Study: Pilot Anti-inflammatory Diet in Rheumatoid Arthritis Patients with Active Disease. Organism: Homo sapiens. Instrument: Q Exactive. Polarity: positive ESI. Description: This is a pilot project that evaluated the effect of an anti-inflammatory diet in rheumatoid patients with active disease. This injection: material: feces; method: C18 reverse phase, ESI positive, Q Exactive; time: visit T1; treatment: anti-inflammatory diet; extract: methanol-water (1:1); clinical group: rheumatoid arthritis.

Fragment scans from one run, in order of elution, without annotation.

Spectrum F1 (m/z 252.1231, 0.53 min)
     mass     Abund
  55.0551        15
  70.0660        14
  72.0817        10
  83.0500         6
  84.0814        42
  86.0971        20
 101.0601        22
 110.0719         8
 129.1027        18
 136.0622         6
 152.0707        53
 206.0814         6
 224.0925         6
 252.1216       100

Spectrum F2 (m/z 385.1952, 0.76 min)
     mass     Abund
  59.9859         6
  67.8848         6
  70.0658        10
  72.0815         8
  75.0268         6
  84.0814        19
  86.0971         7
  98.9409         6
 101.8659         6
 114.0994         7
 310.3065         9
 385.1987       100

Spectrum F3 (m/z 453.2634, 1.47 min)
     mass     Abund
  56.0877         4
 118.0866       100
 137.1389         4
 139.8837         5
 247.8685         4
 264.0186        23
 274.2912         5
 282.0282        30
 336.1822         4
 349.2701         6

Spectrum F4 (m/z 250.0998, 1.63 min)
     mass     Abund
  61.0167         6
  84.0814         7
 123.0919        14
 139.0869        13
 172.0683         7
 182.0379        16
 250.0982       100

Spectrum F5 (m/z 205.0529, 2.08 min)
     mass     Abund
  72.0815         9
  84.0816         7
 120.0812         7
 146.0599        14
 161.0601        10
 169.0766         8
 187.0750         6
 188.0707        16
 190.0288         8
 205.0530       100

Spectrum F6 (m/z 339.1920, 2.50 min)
     mass     Abund
  70.0659        14
  72.0816         7
  84.0814        20
  86.0971        16
  98.0969        12
 101.0603         9
 126.0916        33
 144.1020       100
 158.1542        11
 159.1573        10
 221.1287         7
 249.0968        27
 250.1000        61
 339.1877        88

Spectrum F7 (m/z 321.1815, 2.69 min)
     mass     Abund
  55.0550        22
  70.0659        35
  72.0815        20
  83.0860        31
  84.0814        51
  86.0971        59
 108.0813        32
 126.0917        50
 166.0865        37
 180.1019        90
 196.0971        66
 243.1497        38
 303.1703        92
 321.1841       100

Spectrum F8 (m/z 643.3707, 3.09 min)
     mass     Abund
  70.0658         2
  84.0816         2
  86.0970         4
  95.0859         2
 108.0812         4
 120.0811         2
 124.0760         4
 138.0916        11
 166.0864        31
 168.1022         7
 180.1021        95
 245.1650        20
 287.1745         3
 305.1862       100

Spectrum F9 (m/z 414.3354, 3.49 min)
     mass     Abund
  55.0551         8
  70.0659         8
  83.0864         9
  84.0817         8
  86.0971         5
 107.0860         4
 121.0292        12
 126.0920        14
 168.1021         5
 180.1020         7
 194.9220         4
 289.1206        10
 290.1035         9
 414.3379       100

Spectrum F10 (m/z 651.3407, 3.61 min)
     mass     Abund
  86.0967         4
 120.0819         3
 180.1021        10
 202.0844         5
 220.0650         7
 238.0752        50
 256.0854        13
 329.1840         8
 331.1620        14
 343.1650         6
 345.1468        18
 363.1597       100
 381.1695        31
 651.3450        19

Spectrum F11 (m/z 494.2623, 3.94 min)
     mass     Abund
  55.0550         1
  83.0862         1
 126.0914         1
 148.0735        23
 180.1015         6
 184.0733         2
 202.0841       100
 315.1680        11
 327.1681        50
 414.3379         1
 494.2596         2

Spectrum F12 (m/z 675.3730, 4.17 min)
     mass     Abund
 148.0733        20
 180.1027        11
 190.0845        14
 202.0844        35
 240.0999        10
 258.1102        69
 315.1683        39
 321.1945         6
 322.1071         4
 327.1687         4
 383.1949       100
 492.2488         7
 600.7697         4
 617.3324        11

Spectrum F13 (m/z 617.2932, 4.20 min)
     mass     Abund
 120.0813         2
 148.0758       100
 166.0864        50
 180.1026         4
 190.0842         2
 202.0840         9
 241.1357         2
 273.1600         8
 283.1446         5
 291.1696         7
 301.1552        24
 310.3006         2
 313.1517         4
 315.1684         4

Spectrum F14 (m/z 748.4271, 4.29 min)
     mass     Abund
  66.8872         1
  83.0864         3
 122.0608         3
 126.0921         3
 138.0918         2
 152.0710         8
 163.0871         1
 164.0705         6
 180.1021       100
 271.1454         3
 305.1860         4
 331.1656        25
 431.1496         1
 456.2496        23

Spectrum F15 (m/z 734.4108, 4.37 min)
     mass     Abund
  74.0969         6
 138.0544         4
 140.0683        96
 180.1020       100
 202.0840         5
 212.1647         3
 313.1519         6
 317.1497        44
 442.2356        24
 496.2154         3
 532.4908         3

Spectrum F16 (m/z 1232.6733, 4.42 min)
     mass     Abund
 224.0594        10
 331.1325        14
 332.1367         4
 349.1437       100
 350.1467        25
 367.1542        24
 368.1566         7
 372.1606         3
 385.1447         9
 456.2167         8
 457.2193         3
 510.2278        12
 511.2344         5
 635.3096         3

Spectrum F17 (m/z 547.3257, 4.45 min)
     mass     Abund
  83.0863         2
 126.0918         2
 134.0962         2
 180.1020       100
 240.1252         5
 243.1497        10
 255.1491        39
 257.1652         2
 303.1709         1
 305.1860         3
 397.7838         1
 422.2439         8
 435.9251         1
 532.3020         1

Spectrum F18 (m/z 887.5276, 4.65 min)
     mass     Abund
 123.0163         2
 126.0915         4
 166.0866         7
 168.1025         6
 180.1021       100
 293.1846         3
 303.1709        30
 305.1852        15
 345.1821        17
 397.2071         3
 430.2713        21
 470.2652        25
 595.3453         8
 630.7084         2

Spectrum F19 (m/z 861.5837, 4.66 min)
     mass     Abund
  52.9089         2
  80.9487         4
  84.1025         2
 139.9022         2
 149.0952         2
 149.8369         2
 222.9888         2
 412.2517         2
 413.2668        86
 435.2478        12
 439.3359         3
 471.2325         4
 471.3090       100
 472.3113         2

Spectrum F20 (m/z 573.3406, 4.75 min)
     mass     Abund
 146.0576        17
 148.0734        22
 165.0239         2
 184.0741         2
 202.0840       100
 241.1318         2
 270.7545         2
 281.1628         4
 313.1539         3
 315.1680        63
 325.1521         3
 327.1681        31
 388.2204         2
 573.3381        11

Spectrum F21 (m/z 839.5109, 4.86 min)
     mass     Abund
 335.1456         2
 395.1692         1
 407.1650         3
 409.1832        17
 410.1983         3
 411.1984       100
 425.1783         3
 427.1934        13
 428.2095         3
 429.2092        78
 441.1725         3
 447.2206         8
 452.2242         4
 465.2264         2

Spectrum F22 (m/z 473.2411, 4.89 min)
     mass     Abund
  80.9485       100
  82.9456         3
 415.2856         1
 437.2637        16
 473.2424         4

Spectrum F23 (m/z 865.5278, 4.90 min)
     mass     Abund
  79.0948         2
  80.9486       100
  82.9456        11
 202.0847         3
 315.1679         3
 373.2864         2
 435.2490         3
 437.2644        28
 468.2777         2
 473.2396        60
 473.3229        67
 474.2441         2
 475.2372         4
 823.8361         2

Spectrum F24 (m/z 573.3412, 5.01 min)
     mass     Abund
  84.9678         3
 146.0583        14
 148.0736        22
 202.0841       100
 202.1405         3
 207.7986         3
 281.1633         6
 291.1342         3
 315.1680        59
 315.2030         4
 327.1685        38

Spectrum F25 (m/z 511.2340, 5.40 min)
     mass     Abund
  59.0500        10
  81.0707         6
 167.0704        10
 182.7789         6
 245.0404         5
 410.4757         6
 452.2188        11
 493.3375         8
 511.2355       100

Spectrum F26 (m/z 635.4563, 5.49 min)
     mass     Abund
  59.9925         1
  82.0451         1
  86.9067         1
  99.0998         1
 167.8183         1
 243.0904        16
 261.1008         5
 298.8671         1
 319.1947        23
 319.2288         2
 337.2053       100
 355.2159        47
 378.2354         2
 621.8657         2

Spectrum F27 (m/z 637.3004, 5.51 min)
     mass     Abund
  53.0135         5
 212.0656        45
 224.0659        93
 233.1322         5
 292.8110         5
 337.1499       100
 337.2058        16
 338.2090        19
 339.1913         7
 349.1512         9
 356.2193        11
 466.1315         5
 518.8763         6
 637.2937         7

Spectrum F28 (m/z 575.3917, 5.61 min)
     mass     Abund
 152.0073        12
 169.0334        15
 185.8615         5
 261.1466         8
 281.1733        12
 297.1668         9
 310.7842         5
 317.2087         8
 325.1989         8
 337.2358         6
 351.2154         6
 353.2307         9
 527.0694         5
 575.3942       100

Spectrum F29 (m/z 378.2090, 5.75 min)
     mass     Abund
  81.0705         3
 179.0522         3
 228.0567         3
 237.0579         4
 333.1511         9
 335.1664        42
 337.1828       100
 353.1778         6
 355.1933        44
 378.2089         5

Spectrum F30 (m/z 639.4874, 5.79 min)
     mass     Abund
 287.8248         1
 321.2103        57
 339.2210       100
 357.2315        62
 362.2369         2
 375.2429         4
 380.2451         2
 639.4888         8

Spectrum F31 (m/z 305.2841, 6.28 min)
     mass     Abund
  67.0551        41
  69.0707        36
  81.0341        63
  81.0705        64
  83.0862        25
  91.0548        27
  93.0705        29
  95.0861        65
 109.1015        46
 119.0858        26
 121.1016        33
 133.1014        31
 180.1019        33
 305.2803       100

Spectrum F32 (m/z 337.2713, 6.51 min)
     mass     Abund
 157.0162         4
 169.0163         5
 170.9951         4
 174.9902        10
 185.0110         8
 189.0058        26
 199.0267         4
 203.0214         8
 211.0270         4
 225.0425         7
 239.0579         6
 267.0884         6
 335.1531         4
 337.2715       100

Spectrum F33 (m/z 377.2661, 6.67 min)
     mass     Abund
  86.0994         4
 113.0604         6
 125.0214        16
 193.8744         6
 243.9332         5
 335.2576        10
 336.2590        63
 377.2669       100

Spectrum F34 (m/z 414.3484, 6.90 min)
     mass     Abund
  58.9600         8
  71.0862         6
 150.0680        29
 151.0756       100
 177.0926         9
 191.1069        31
 199.9108         7
 302.1378         7
 392.3232         7
 414.3494        81

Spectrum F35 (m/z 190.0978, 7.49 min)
     mass     Abund
  66.0345         8
  84.0451        13
  90.0715         3
 107.0608        24
 108.0561         5
 125.0712        22
 130.0253         4
 148.0871        11
 149.0233         3
 149.0714         6
 149.0825         8
 172.0878         3
 173.0831        10
 190.0961       100

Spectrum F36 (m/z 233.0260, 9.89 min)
     mass     Abund
  87.9776        61
 104.0088       100
 105.0041        17
 118.9685         5
 141.9544         5
 147.0139        29
 150.0670        11
